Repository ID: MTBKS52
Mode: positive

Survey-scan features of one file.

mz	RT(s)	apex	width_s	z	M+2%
186.961	380	3.9e1	9	-	-
457.119	380	2.8e1	5	-	-
669.205	381	4.3e1	5	-	-
478.157	381	3.2e1	3	-	-
141.962	382	5.0e1	9	-	-
1574.526	382	2.4e1	3	1	-
1195.845	382	8.1e0	5	-	-
833.170	383	2.3e1	3	-	-
155.000	383	1.8e1	7	-	-
111.985	383	1.7e1	8	-	-
115.966	383	1.5e1	7	-	-
859.294	383	1.5e1	5	-	-
806.717	383	3.1e1	4	-	-
417.081	383	3.0e1	6	-	-
879.174	383	2.2e1	5	-	-
283.243	383	9.1e0	2	-	-
145.935	383	8.3e0	4	-	-
822.243	383	8.1e0	5	-	-
177.058	384	4.3e1	6	-	-
806.203	384	4.1e1	5	-	-
1579.463	384	3.6e1	4	-	-
808.213	384	3.2e1	4	-	-
762.622	384	1.5e1	2	-	-
804.240	384	1.4e1	5	-	-
577.209	384	1.2e1	4	-	-
159.974	384	1.0e1	9	-	-
255.215	384	4.8e1	4	-	-
1580.486	384	2.6e1	3	-	-
846.241	384	9.1e0	6	-	-
281.233	385	4.4e1	5	-	-
195.145	385	1.8e1	3	-	-
156.967	385	1.4e1	4	-	-
1461.526	385	1.2e1	4	-	-
284.074	385	8.8e0	5	-	-
114.974	386	1.3e1	5	-	-
171.996	386	1.1e1	6	-	-
729.216	387	4.1e1	4	-	-
673.240	387	8.1e0	3	-	-
895.278	388	1.0e1	4	-	-
405.124	389	3.1e1	5	-	-
